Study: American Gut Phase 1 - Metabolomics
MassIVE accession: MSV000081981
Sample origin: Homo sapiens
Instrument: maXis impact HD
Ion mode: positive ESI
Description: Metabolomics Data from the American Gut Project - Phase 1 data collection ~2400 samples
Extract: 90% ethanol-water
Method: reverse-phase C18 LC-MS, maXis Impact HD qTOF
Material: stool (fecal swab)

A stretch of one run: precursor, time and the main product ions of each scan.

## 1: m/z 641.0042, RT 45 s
230.0046;60.3 | 231.9377;39.7 | 257.1743;45.6 | 294.2993;36.8 | 339.2338;54.4 | 354.8679;42.7 | 446.9527;38.2 | 450.7356;39.7 | 582.0202;100.0 | 602.0210;66.2

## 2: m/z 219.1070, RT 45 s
76.0370;50.0 | 112.0384;23.9 | 202.1094;23.9 | 217.1101;100.0

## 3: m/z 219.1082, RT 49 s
90.0534;28.4 | 98.0208;25.7 | 152.9679;22.0 | 154.9422;22.9 | 166.0244;23.8 | 177.0185;20.2 | 179.0242;62.4 | 193.0683;28.4 | 217.1059;100.0 | 219.1091;84.4

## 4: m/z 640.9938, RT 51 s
290.9289;25.9 | 308.9333;32.9 | 342.9966;36.5 | 370.7281;25.9 | 374.9668;35.3 | 562.0152;30.6 | 582.0146;56.5 | 602.0273;100.0 | 618.9360;27.1 | 640.9969;47.1

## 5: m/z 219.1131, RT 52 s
90.0579;15.9 | 96.9949;12.2 | 103.0748;21.9 | 118.9987;12.2 | 134.9950;18.3 | 185.0240;13.4 | 194.9848;11.6 | 197.9913;12.8 | 217.1028;53.6 | 219.1115;100.0

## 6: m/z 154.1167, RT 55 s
95.0870;75.8 | 102.9490;66.7 | 109.1046;91.0 | 126.9995;100.0 | 129.0759;63.7 | 129.9702;100.0

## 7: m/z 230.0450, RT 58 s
95.0838;82.1 | 118.9434;46.2 | 128.9500;66.7 | 131.0565;76.9 | 163.9696;87.2 | 169.0244;100.0 | 171.0620;61.5 | 177.9376;76.9 | 181.9289;53.8 | 213.1116;74.4

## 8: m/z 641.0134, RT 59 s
160.9730;24.0 | 164.0725;33.6 | 198.9732;26.0 | 216.9953;24.0 | 307.2083;27.9 | 438.8488;35.6 | 518.0232;26.0 | 562.0033;26.0 | 602.0225;100.0 | 603.0302;35.6

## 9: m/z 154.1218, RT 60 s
95.0262;5.2 | 132.9624;9.0 | 151.0398;9.2 | 154.1231;100.0

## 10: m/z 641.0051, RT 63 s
241.0765;32.0 | 254.9259;32.0 | 455.9893;71.1 | 481.9925;33.0 | 504.0160;33.0 | 597.9737;40.2 | 602.0420;64.9 | 603.0112;33.0 | 635.6144;38.1 | 641.0101;100.0

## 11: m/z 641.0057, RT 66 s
83.0206;42.5 | 277.0328;47.1 | 284.0794;25.3 | 362.8999;27.6 | 412.7788;26.4 | 531.9644;31.0 | 551.6293;34.5 | 583.0139;29.9 | 602.0200;100.0 | 638.6736;25.3

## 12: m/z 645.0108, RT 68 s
173.0786;13.5 | 299.1764;37.2 | 382.1454;13.5 | 408.8617;19.9 | 438.9813;18.6 | 495.7121;19.2 | 515.8024;15.4 | 568.8364;14.7 | 625.1185;16.0 | 645.0198;100.0

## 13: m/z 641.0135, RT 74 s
93.0691;66.0 | 189.0261;66.0 | 286.9291;46.0 | 309.9553;72.0 | 408.7708;44.0 | 436.7554;62.0 | 444.9290;46.0 | 568.9076;66.0 | 602.0145;100.0 | 636.0100;64.0

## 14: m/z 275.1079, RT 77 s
188.9680;4.8 | 190.0052;4.8 | 234.8307;4.1 | 234.9544;4.8 | 237.9434;4.8 | 242.9220;6.4 | 259.1129;18.5 | 275.1107;100.0

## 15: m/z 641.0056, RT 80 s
119.0842;31.3 | 242.9285;22.0 | 311.9514;25.4 | 315.0799;27.1 | 352.8984;25.4 | 452.6896;22.0 | 455.9797;34.7 | 538.0045;38.1 | 602.0279;100.0 | 617.9534;22.9

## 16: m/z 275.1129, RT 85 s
126.9720;7.7 | 196.9299;6.8 | 213.9910;7.7 | 220.9624;4.7 | 224.9688;6.8 | 246.9055;5.9 | 259.1151;20.7 | 271.9636;7.1 | 275.1120;100.0

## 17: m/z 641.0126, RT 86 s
215.0719;48.0 | 236.8998;35.1 | 269.1092;35.1 | 270.0066;37.7 | 295.8631;33.8 | 417.8795;39.0 | 467.8181;35.1 | 481.9349;37.7 | 597.4412;49.3 | 602.0302;100.0

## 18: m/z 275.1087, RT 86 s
123.1173;7.4 | 184.9764;6.9 | 193.9737;6.5 | 217.0026;9.0 | 228.9157;6.2 | 231.0818;7.6 | 232.0871;7.4 | 250.9494;7.6 | 259.1121;8.5 | 275.1090;100.0

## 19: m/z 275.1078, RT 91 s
195.9458;3.6 | 214.9191;2.5 | 221.0041;3.7 | 231.0827;4.8 | 232.9205;2.8 | 233.1305;2.2 | 250.9957;4.2 | 259.1175;3.4 | 261.0251;2.8 | 275.1104;100.0

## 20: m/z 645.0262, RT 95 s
164.8836;57.7 | 301.1101;53.9 | 332.9798;53.9 | 357.1385;53.9 | 373.1342;50.0 | 405.8582;57.7 | 454.3170;61.5 | 505.1827;57.7 | 602.0252;100.0 | 622.0275;61.5

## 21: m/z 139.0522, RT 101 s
95.0878;21.5 | 113.0361;32.3 | 117.0437;37.6 | 126.0423;100.0 | 131.9736;28.0 | 135.0498;69.9 | 136.9598;24.7 | 139.0505;78.5

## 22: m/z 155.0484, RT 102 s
109.1016;30.5 | 113.0361;54.1 | 131.9738;70.8 | 147.0272;48.6 | 155.0518;100.0

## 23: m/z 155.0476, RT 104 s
91.0450;50.0 | 113.9648;100.0 | 131.9704;52.5 | 136.9299;50.0 | 141.0226;95.0

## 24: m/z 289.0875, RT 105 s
133.0178;3.5 | 141.0185;3.8 | 228.2097;4.4 | 231.0798;4.5 | 232.0894;4.3 | 246.9053;3.4 | 247.0793;2.4 | 251.0268;2.7 | 287.3455;3.4 | 289.0886;100.0

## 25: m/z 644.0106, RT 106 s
167.9987;2.9 | 262.8905;3.3 | 499.3435;2.8 | 554.9311;3.6 | 583.8498;3.1 | 602.0345;10.3 | 640.9642;6.8 | 641.0066;10.9 | 641.4980;7.2 | 644.0084;100.0

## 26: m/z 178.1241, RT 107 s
119.0477;15.8 | 128.9540;7.0 | 158.0047;8.9 | 160.0966;7.6 | 165.9841;8.2 | 167.0246;14.6 | 174.9916;6.3 | 178.1236;100.0

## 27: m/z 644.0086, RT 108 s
412.9802;4.2 | 430.8518;4.7 | 456.9908;4.4 | 518.9841;5.1 | 563.3660;4.7 | 602.0151;14.8 | 603.0234;9.1 | 641.0003;5.1 | 641.7419;5.7 | 644.0106;100.0

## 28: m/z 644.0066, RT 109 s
248.9105;11.2 | 266.9896;7.1 | 478.0103;8.3 | 517.9999;9.0 | 559.6408;7.1 | 595.2724;7.4 | 602.0104;16.6 | 640.9982;27.3 | 641.5202;10.9 | 644.0123;100.0

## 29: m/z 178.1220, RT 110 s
91.0543;13.1 | 97.9891;6.2 | 107.0522;4.8 | 119.0481;16.2 | 153.9983;5.0 | 158.9724;4.3 | 178.1238;100.0

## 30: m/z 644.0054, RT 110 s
256.9005;4.1 | 271.9597;4.4 | 364.3356;4.5 | 416.8886;4.4 | 451.8665;5.5 | 482.8806;5.4 | 560.8152;4.2 | 602.0303;6.8 | 641.0122;21.2 | 644.0118;100.0

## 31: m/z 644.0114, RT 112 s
352.9533;5.2 | 373.9626;5.0 | 430.9140;5.8 | 438.7827;5.4 | 468.4135;4.9 | 537.5827;5.0 | 602.0274;31.8 | 641.0060;22.7 | 641.2126;6.8 | 644.0062;100.0

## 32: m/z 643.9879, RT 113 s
325.0052;50.8 | 371.9662;50.8 | 372.9789;49.2 | 413.9944;63.5 | 483.9041;50.8 | 543.0073;46.0 | 560.2385;54.0 | 602.0231;60.3 | 615.7045;57.1 | 641.0142;100.0

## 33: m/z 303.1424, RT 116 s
182.8879;10.1 | 183.0642;9.1 | 195.0121;8.4 | 202.0402;9.8 | 212.1340;11.1 | 217.0067;10.1 | 243.8753;10.1 | 271.0619;10.4 | 274.9364;10.8 | 303.1421;100.0

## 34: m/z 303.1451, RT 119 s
84.9616;9.9 | 139.1099;7.3 | 155.0897;8.6 | 220.0338;9.6 | 237.0105;8.3 | 273.0977;10.5 | 277.9212;9.6 | 278.9100;8.3 | 279.9258;10.2 | 303.1420;100.0

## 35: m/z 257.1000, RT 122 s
89.0623;9.8 | 133.0914;9.5 | 189.0471;10.7 | 233.9248;5.9 | 238.0728;6.1 | 238.9019;6.8 | 240.2366;9.0 | 250.9391;7.6 | 255.2653;7.3 | 257.0992;100.0

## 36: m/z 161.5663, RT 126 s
97.9694;13.5 | 112.8794;11.5 | 116.9703;16.2 | 126.0470;35.8 | 126.0991;15.0 | 135.0505;11.2 | 139.0542;42.7 | 143.0005;15.8 | 145.0169;15.4 | 148.0569;100.0

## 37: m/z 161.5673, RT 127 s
113.0375;21.9 | 118.9993;16.5 | 126.0440;82.7 | 135.0480;15.0 | 139.0522;100.0 | 143.0767;13.5 | 145.0201;30.8 | 148.0587;28.9 | 151.9633;13.5 | 152.0627;18.5

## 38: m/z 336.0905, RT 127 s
163.0311;73.1 | 184.1206;38.0 | 189.0468;42.6 | 193.0404;40.8 | 198.0046;38.0 | 207.0529;100.0 | 219.0334;68.5 | 249.0512;60.2 | 263.0607;59.3 | 334.1189;69.4

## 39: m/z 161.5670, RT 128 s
116.9758;12.2 | 126.0495;15.6 | 139.0528;100.0 | 148.0579;70.8

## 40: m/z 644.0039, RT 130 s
469.1185;13.2 | 488.5059;10.7 | 495.8849;10.4 | 526.4570;9.8 | 561.5447;9.8 | 602.0189;27.1 | 615.9687;12.3 | 641.0053;40.4 | 641.5099;18.0 | 644.0087;100.0

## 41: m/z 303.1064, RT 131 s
129.1044;8.1 | 133.0691;7.4 | 159.0270;7.1 | 217.0425;6.4 | 217.9541;6.2 | 225.8317;7.9 | 240.0208;7.6 | 259.0717;6.2 | 297.0253;7.4 | 303.1028;100.0

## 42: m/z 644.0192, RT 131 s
195.1351;63.1 | 284.9503;46.1 | 315.0569;53.9 | 366.7469;48.7 | 483.0400;60.5 | 519.9892;57.9 | 602.0126;55.3 | 603.0231;69.7 | 640.9842;100.0 | 641.0182;60.5

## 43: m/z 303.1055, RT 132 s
97.0707;5.7 | 222.1434;4.5 | 230.8675;5.1 | 231.0816;16.6 | 240.1522;4.5 | 259.1197;7.7 | 268.9321;4.7 | 285.1715;5.1 | 301.1226;5.3 | 303.1072;100.0

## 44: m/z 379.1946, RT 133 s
133.0664;12.1 | 138.9812;9.0 | 260.1382;10.4 | 270.0526;9.0 | 271.9354;9.0 | 295.0831;10.7 | 361.1476;21.4 | 373.7860;10.4 | 377.1437;43.6 | 379.1961;100.0

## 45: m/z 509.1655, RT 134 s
131.0844;10.8 | 147.0414;9.2 | 149.0250;8.6 | 204.0505;8.9 | 239.0980;16.7 | 258.8640;10.0 | 361.0547;10.0 | 472.1520;10.3 | 482.9341;10.3 | 509.1601;100.0

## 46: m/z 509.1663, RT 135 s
143.0357;9.5 | 195.8859;6.8 | 230.0810;8.7 | 279.0959;6.6 | 327.2141;6.0 | 349.1847;12.0 | 353.1303;7.2 | 487.5583;6.0 | 506.1787;6.4 | 509.1637;100.0

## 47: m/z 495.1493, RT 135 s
101.0591;5.0 | 219.1059;5.5 | 230.9933;4.3 | 359.2644;6.3 | 375.2024;10.2 | 409.2844;7.0 | 413.0219;4.7 | 419.0092;5.5 | 473.0433;4.5 | 495.1471;100.0

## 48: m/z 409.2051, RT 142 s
347.1720;5.5 | 359.2561;5.9 | 360.2008;6.7 | 364.9688;6.6 | 387.1401;5.5 | 391.1943;22.1 | 392.2007;8.1 | 407.1611;8.8 | 407.1920;15.9 | 409.2052;100.0

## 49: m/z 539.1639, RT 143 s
171.0629;24.1 | 196.9790;26.3 | 336.6782;23.4 | 346.8322;22.6 | 397.9068;24.1 | 419.2259;100.0 | 420.2354;49.6 | 434.8385;21.9 | 439.2419;38.7 | 463.1743;21.9

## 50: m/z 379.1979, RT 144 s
89.0582;59.5 | 135.0796;100.0 | 151.9827;73.8 | 153.0904;71.5 | 187.0274;76.2 | 196.0608;61.9 | 207.0496;61.9 | 347.1736;95.2 | 374.1235;66.7 | 377.1403;81.0

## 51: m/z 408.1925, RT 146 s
231.0890;4.7 | 261.1349;2.9 | 275.1119;11.0 | 305.1582;4.1 | 306.1648;2.8 | 363.1645;6.3 | 364.1716;2.8 | 389.1532;2.3 | 408.1938;100.0

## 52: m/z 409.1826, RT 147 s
363.1624;2.1 | 407.1890;100.0 | 409.1846;75.3

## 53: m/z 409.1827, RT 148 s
349.1831;10.0 | 350.1878;2.3 | 407.1887;100.0 | 409.1832;20.3

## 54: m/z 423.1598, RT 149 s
207.0544;2.6 | 225.0619;3.6 | 233.0724;3.1 | 271.0325;2.3 | 277.1055;2.4 | 292.1257;2.7 | 321.1217;2.6 | 363.1604;20.2 | 421.1666;100.0 | 423.1584;67.1

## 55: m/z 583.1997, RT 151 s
140.0680;9.6 | 162.0639;8.6 | 208.7735;9.1 | 274.0041;8.6 | 283.0915;8.6 | 558.0117;12.2 | 567.2877;10.6 | 570.5167;12.2 | 581.2333;13.0 | 583.1960;100.0

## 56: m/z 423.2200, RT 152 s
103.0385;3.9 | 241.0817;4.5 | 349.0440;4.0 | 363.1685;13.5 | 364.1656;6.3 | 393.2082;5.0 | 400.0070;5.1 | 421.1080;4.5 | 421.1658;100.0 | 423.2247;89.1

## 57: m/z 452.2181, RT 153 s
185.0804;2.9 | 282.0697;2.7 | 363.1675;7.0 | 372.8807;2.3 | 385.2225;2.1 | 407.1916;11.5 | 448.3627;2.2 | 449.4049;2.5 | 450.1833;2.4 | 452.2209;100.0

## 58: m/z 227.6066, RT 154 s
139.0511;23.5 | 145.0177;20.5 | 161.0654;37.7 | 163.0281;28.9 | 181.0370;18.8 | 183.0783;31.8 | 189.0426;12.2 | 205.0910;100.0 | 207.0535;40.0 | 225.0633;12.4

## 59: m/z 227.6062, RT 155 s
139.0513;21.2 | 145.0170;19.0 | 148.0562;27.0 | 161.0655;58.7 | 163.0288;29.5 | 181.0365;15.1 | 183.0788;71.1 | 196.0889;10.6 | 205.0910;100.0 | 207.0532;55.2

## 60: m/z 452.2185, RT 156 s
393.2104;51.1 | 394.2145;8.7 | 452.2190;100.0

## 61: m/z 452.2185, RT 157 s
393.2101;57.1 | 394.2137;7.6 | 452.2184;100.0

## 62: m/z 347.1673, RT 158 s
101.0764;5.3 | 133.0984;5.8 | 187.0200;5.3 | 235.1142;5.0 | 279.1047;5.4 | 281.0281;4.8 | 287.1140;5.8 | 329.1061;6.4 | 345.1516;17.4 | 347.1642;100.0

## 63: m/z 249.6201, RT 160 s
145.0178;23.9 | 161.0653;34.8 | 163.0274;23.7 | 181.0415;22.6 | 183.0800;15.4 | 189.0449;14.2 | 205.0922;48.7 | 207.0545;39.5 | 227.1042;100.0 | 233.0675;40.8

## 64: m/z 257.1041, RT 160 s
89.0598;22.5 | 138.0351;22.3 | 147.0378;76.7 | 148.0403;31.2 | 160.0465;40.0 | 179.0010;17.9 | 204.0703;27.2 | 205.0171;29.6 | 207.0220;17.7 | 257.1024;100.0

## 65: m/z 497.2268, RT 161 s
437.2379;7.3 | 438.2372;2.3 | 495.2409;100.0

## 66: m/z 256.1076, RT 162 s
146.0424;5.6 | 147.0406;7.6 | 161.0640;15.0 | 168.0561;8.4 | 177.0506;6.3 | 183.0782;14.8 | 205.0174;5.6 | 205.0913;17.8 | 225.0825;6.8 | 256.1089;100.0

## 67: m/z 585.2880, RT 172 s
583.2057;2.7 | 583.2936;100.0 | 585.2896;85.4

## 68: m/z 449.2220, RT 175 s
89.0564;77.8 | 133.0882;50.8 | 166.0922;68.2 | 177.0175;53.9 | 231.1089;52.4 | 275.1378;55.5 | 363.1636;63.5 | 364.1743;100.0 | 397.4743;69.8 | 447.2286;57.1

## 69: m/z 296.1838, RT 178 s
80.0550;21.2 | 89.0600;100.0 | 111.0732;17.8 | 131.0717;7.0 | 133.0873;75.0 | 146.0921;12.7 | 155.0962;6.2 | 158.1106;6.5 | 177.1125;31.0 | 199.1290;6.2

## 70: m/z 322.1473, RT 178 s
103.0415;12.7 | 155.0458;16.1 | 159.0526;17.9 | 162.9936;11.2 | 225.0934;17.9 | 247.0941;14.8 | 251.0769;19.0 | 263.1413;11.4 | 277.0971;17.1 | 322.1476;100.0

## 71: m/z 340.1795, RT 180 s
87.0428;1.0 | 89.0604;2.7 | 133.0825;1.6 | 166.0930;1.1 | 207.0540;1.2 | 316.1624;0.8 | 337.1721;1.3 | 338.1719;6.2 | 338.6711;1.4 | 340.1791;100.0

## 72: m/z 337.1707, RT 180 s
89.0595;12.0 | 133.0851;8.5 | 144.0780;4.6 | 166.0900;8.6 | 188.1070;7.4 | 207.0541;5.1 | 251.0807;6.7 | 315.1601;8.1 | 329.1902;5.0 | 337.1707;100.0

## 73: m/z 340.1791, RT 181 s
89.0585;2.2 | 133.0869;0.9 | 134.0898;1.1 | 144.0786;2.4 | 178.1161;1.0 | 255.0733;1.7 | 316.6581;0.9 | 317.1484;0.8 | 338.1755;2.4 | 340.1792;100.0

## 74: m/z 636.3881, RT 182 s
87.0451;19.6 | 89.0598;100.0 | 131.0688;9.4 | 133.0855;89.3 | 134.0904;10.6 | 177.1120;79.7 | 221.1389;24.5 | 265.1626;9.6 | 309.1912;11.8 | 636.3883;39.9

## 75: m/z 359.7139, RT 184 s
89.0600;100.0 | 133.0858;56.9 | 144.0771;38.6 | 166.0910;73.0 | 177.1117;28.9 | 188.1032;46.7 | 210.1165;24.8 | 232.1293;14.8 | 337.1730;13.7 | 351.2032;29.2

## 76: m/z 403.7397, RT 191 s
89.0602;100.0 | 133.0853;70.8 | 144.0786;20.6 | 166.0912;73.0 | 177.1132;51.0 | 188.1036;35.5 | 232.1295;23.8 | 254.1439;23.0 | 384.2349;22.3 | 395.2225;47.4

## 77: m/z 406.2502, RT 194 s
80.0547;12.6 | 87.0452;11.7 | 89.0598;96.9 | 102.0684;14.8 | 124.0815;24.6 | 133.0858;100.0 | 155.0995;35.6 | 177.1129;66.2 | 199.1253;18.1 | 221.1400;17.7

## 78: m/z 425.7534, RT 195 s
89.0598;100.0 | 133.0851;74.7 | 144.0784;21.5 | 166.0905;25.8 | 177.1129;32.5 | 188.1041;38.5 | 210.1137;30.3 | 406.2477;16.4 | 417.2414;37.7 | 417.7431;19.8

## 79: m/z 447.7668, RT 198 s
89.0602;100.0 | 103.0405;29.9 | 133.0869;97.5 | 144.0779;36.2 | 166.0909;51.0 | 177.1124;53.8 | 210.1152;26.3 | 232.1299;26.9 | 254.1446;28.9 | 439.2492;35.9

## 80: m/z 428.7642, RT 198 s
80.0546;11.8 | 89.0600;100.0 | 102.0682;18.3 | 124.0802;44.2 | 133.0873;94.0 | 155.1003;40.6 | 164.1035;11.2 | 177.1148;50.4 | 199.1297;24.7 | 243.1500;8.9

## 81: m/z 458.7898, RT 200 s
89.0605;96.7 | 133.0856;100.0 | 144.0766;16.5 | 155.0981;17.3 | 166.0896;15.9 | 177.1137;44.7 | 199.1262;27.4 | 221.1390;25.0 | 243.1531;15.3 | 457.2343;48.0

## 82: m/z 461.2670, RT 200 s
89.0601;100.0 | 133.0857;71.5 | 144.0775;19.7 | 166.0890;35.6 | 177.1118;27.0 | 188.1034;27.6 | 199.1262;17.1 | 210.1160;21.9 | 221.1402;20.0 | 232.1298;16.0

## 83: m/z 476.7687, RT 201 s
89.0606;100.0 | 103.0394;39.6 | 133.0874;98.6 | 166.0922;33.4 | 177.1145;48.5 | 199.1245;23.7 | 239.1210;24.0 | 276.1612;19.2 | 468.2551;51.0 | 476.7719;23.7

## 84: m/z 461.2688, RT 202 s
89.0609;100.0 | 133.0850;76.0 | 134.0870;13.3 | 155.0957;14.8 | 166.0904;52.1 | 177.1125;49.2 | 188.1004;20.8 | 210.1159;16.2 | 221.1356;25.4 | 237.1404;12.3

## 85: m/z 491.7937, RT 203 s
89.0608;100.0 | 133.0864;95.0 | 166.0918;32.1 | 177.1086;36.1 | 188.1051;38.0 | 210.1162;48.0 | 221.1386;22.3 | 232.1294;23.1 | 483.2809;62.7 | 483.7771;41.1

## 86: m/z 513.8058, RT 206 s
89.0598;100.0 | 133.0857;83.6 | 166.0908;20.3 | 188.1019;26.7 | 199.1272;15.1 | 210.1169;23.8 | 232.1326;23.2 | 254.1418;31.2 | 505.2905;35.1 | 505.7932;26.8

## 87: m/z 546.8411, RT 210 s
89.0601;84.0 | 133.0856;100.0 | 144.0763;14.6 | 166.0906;19.1 | 177.1122;38.9 | 188.1050;11.9 | 199.1244;23.0 | 210.1144;11.5 | 221.1404;22.5 | 545.2886;45.1

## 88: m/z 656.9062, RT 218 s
89.0600;69.7 | 133.0867;89.8 | 166.0898;13.2 | 177.1123;71.9 | 188.1028;12.9 | 210.1157;16.1 | 221.1392;27.2 | 265.1630;14.4 | 653.3804;14.1 | 655.3574;100.0

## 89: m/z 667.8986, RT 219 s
89.0611;50.3 | 124.0800;14.9 | 133.0870;68.0 | 166.0934;14.1 | 177.1116;23.5 | 188.1046;16.6 | 656.9112;14.5 | 659.3898;23.8 | 665.9211;16.7 | 667.8986;100.0

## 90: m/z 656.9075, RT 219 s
80.0564;12.1 | 89.0607;82.0 | 133.0867;100.0 | 177.1137;29.0 | 188.1038;12.0 | 221.1377;14.3 | 243.1552;15.9 | 254.1434;18.3 | 655.3549;41.2 | 656.9127;15.8

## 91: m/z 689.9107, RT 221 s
89.0612;25.7 | 133.0857;79.8 | 144.0784;21.6 | 177.1147;42.8 | 679.4198;26.3 | 681.3994;32.9 | 681.9061;31.3 | 687.4348;20.5 | 687.9339;23.4 | 689.9158;100.0

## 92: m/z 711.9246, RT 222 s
89.0593;25.4 | 133.0854;41.7 | 144.0791;20.1 | 166.0892;12.4 | 700.9294;22.7 | 703.9177;12.0 | 704.4200;14.0 | 709.4398;31.1 | 709.9409;13.7 | 711.9205;100.0

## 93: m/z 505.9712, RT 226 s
80.0553;24.4 | 89.0602;100.0 | 102.0680;26.3 | 124.0815;36.5 | 133.0867;78.2 | 146.0934;17.3 | 155.1002;36.1 | 177.1125;60.2 | 199.1256;13.3 | 221.1400;28.3

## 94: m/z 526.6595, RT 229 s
89.0604;96.6 | 102.0687;19.3 | 124.0803;22.5 | 133.0871;100.0 | 155.1013;18.7 | 177.1120;49.5 | 188.1035;24.8 | 210.1146;17.6 | 215.1266;29.6 | 221.1408;29.6

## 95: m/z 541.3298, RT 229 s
89.0599;77.5 | 133.0856;100.0 | 155.0990;27.1 | 166.0909;22.9 | 177.1131;68.7 | 188.1039;21.9 | 199.1271;21.5 | 215.1292;80.0 | 221.1407;21.1 | 523.3151;24.2

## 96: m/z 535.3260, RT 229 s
80.0557;12.8 | 89.0604;87.5 | 102.0666;15.6 | 124.0818;11.5 | 133.0856;100.0 | 146.0926;10.1 | 155.1004;21.3 | 177.1126;54.9 | 199.1250;19.1 | 221.1370;30.6

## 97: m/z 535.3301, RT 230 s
89.0607;66.9 | 102.0690;19.7 | 124.0797;22.0 | 133.0869;100.0 | 146.0975;17.3 | 168.1095;15.5 | 177.1116;36.1 | 199.1271;13.9 | 221.1400;23.1 | 533.2650;15.9

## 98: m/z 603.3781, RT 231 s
89.0597;8.8 | 197.1179;6.0 | 215.1279;100.0 | 216.1314;13.3 | 259.1512;8.8 | 303.1775;8.5 | 347.2070;4.1 | 567.3399;11.4 | 585.3483;10.2 | 603.3785;16.6

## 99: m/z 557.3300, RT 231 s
89.0596;98.2 | 102.0693;19.2 | 133.0856;100.0 | 146.0921;21.7 | 175.0982;18.4 | 177.1119;34.5 | 199.1226;25.1 | 215.1329;17.9 | 221.1381;20.1 | 243.1547;20.8

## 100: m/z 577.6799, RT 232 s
87.0458;17.3 | 89.0603;100.0 | 102.0675;18.8 | 124.0827;29.5 | 131.0714;14.1 | 133.0867;72.2 | 177.1132;56.7 | 188.1031;16.6 | 199.1270;24.7 | 221.1391;44.3

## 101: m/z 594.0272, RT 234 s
89.0603;61.6 | 102.0674;16.3 | 124.0820;22.8 | 133.0871;100.0 | 146.0950;12.5 | 155.1000;16.4 | 177.1112;69.9 | 199.1278;29.4 | 221.1367;33.7 | 243.1542;14.7

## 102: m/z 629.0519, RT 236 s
89.0608;100.0 | 102.0656;24.6 | 124.0805;30.5 | 133.0855;62.7 | 146.0941;45.2 | 166.0901;19.1 | 221.1396;39.0 | 265.1701;34.6 | 276.1542;19.4 | 287.1632;30.5

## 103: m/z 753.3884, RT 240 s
123.0790;13.2 | 133.0959;14.9 | 177.1138;17.2 | 565.2789;14.2 | 588.8418;14.2 | 674.4694;16.6 | 695.3710;15.9 | 735.2505;15.2 | 750.4888;16.6 | 753.3872;100.0

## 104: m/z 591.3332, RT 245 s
89.0595;29.0 | 133.0846;18.4 | 144.0775;6.6 | 155.1040;9.2 | 177.1126;9.8 | 199.1313;9.7 | 210.1155;10.8 | 243.1498;6.8 | 589.0970;6.9 | 591.3332;100.0

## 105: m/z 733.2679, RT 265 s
107.0868;13.7 | 133.0840;13.7 | 143.1057;35.4 | 182.1010;11.8 | 191.0947;11.1 | 243.1350;11.1 | 375.0822;12.1 | 413.2348;13.7 | 538.1463;12.4 | 733.2757;100.0

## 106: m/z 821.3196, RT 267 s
133.0865;10.1 | 155.1017;9.1 | 188.1050;8.6 | 193.0528;10.1 | 237.0798;12.8 | 385.0957;9.9 | 443.4492;8.6 | 473.1437;8.6 | 712.0989;12.1 | 821.3237;100.0

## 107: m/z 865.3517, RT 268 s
125.0655;6.0 | 306.9533;6.0 | 309.2506;6.3 | 316.6816;6.8 | 386.0877;6.6 | 410.1878;6.2 | 429.1207;6.9 | 785.4424;7.7 | 863.4321;7.7 | 865.3448;100.0

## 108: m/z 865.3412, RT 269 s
133.0887;14.1 | 381.9382;10.7 | 625.2170;9.9 | 807.2618;9.0 | 821.0199;11.5 | 845.3718;11.3 | 861.4033;9.0 | 862.3597;9.3 | 863.3643;9.6 | 865.3434;100.0

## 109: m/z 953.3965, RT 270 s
133.0246;7.8 | 157.0980;8.8 | 252.0854;14.6 | 473.1370;9.9 | 595.1583;9.6 | 681.3885;7.8 | 687.3113;9.9 | 768.8456;9.1 | 899.5764;7.8 | 953.3936;100.0

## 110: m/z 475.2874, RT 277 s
93.0722;6.8 | 122.1054;5.2 | 133.0844;10.9 | 194.9421;5.2 | 197.1026;5.1 | 197.1242;5.1 | 352.9730;5.2 | 413.1445;5.2 | 473.2689;15.8 | 475.2853;100.0

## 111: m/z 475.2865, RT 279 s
173.1363;7.9 | 183.1481;8.8 | 221.1534;7.9 | 401.2126;8.2 | 411.3247;8.4 | 421.1949;11.3 | 427.1275;7.7 | 433.4610;9.8 | 473.2764;18.6 | 475.2890;100.0

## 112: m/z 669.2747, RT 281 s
124.0769;14.1 | 133.0834;30.7 | 144.0829;16.3 | 155.0704;12.4 | 177.1127;24.5 | 319.1200;14.1 | 326.1882;14.1 | 549.2313;19.9 | 609.2477;26.8 | 669.2698;100.0

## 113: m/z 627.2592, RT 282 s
87.0452;13.3 | 133.0823;17.9 | 217.1275;12.0 | 225.1804;19.7 | 243.1567;15.2 | 567.2451;36.8 | 624.0362;100.0 | 625.0428;19.7 | 625.2701;16.0 | 627.2652;42.1

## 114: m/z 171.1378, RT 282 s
80.0525;8.9 | 83.4138;5.3 | 169.5731;9.4 | 171.1370;100.0

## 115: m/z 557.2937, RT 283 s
89.0597;4.4 | 175.1351;7.0 | 176.1339;5.5 | 233.1781;6.2 | 351.2135;5.4 | 455.0734;5.9 | 495.2529;4.6 | 555.2365;7.4 | 555.2736;5.6 | 557.2943;100.0

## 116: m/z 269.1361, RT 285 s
91.0538;11.1 | 116.9814;8.3 | 136.1099;10.8 | 190.0360;7.1 | 195.0162;7.4 | 217.1534;8.9 | 252.2244;5.5 | 269.1354;100.0

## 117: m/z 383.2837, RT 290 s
171.1384;100.0 | 172.1410;11.2 | 365.2535;8.3 | 366.2574;2.9

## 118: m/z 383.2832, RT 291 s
171.1384;100.0 | 172.1407;8.5 | 365.2534;11.2
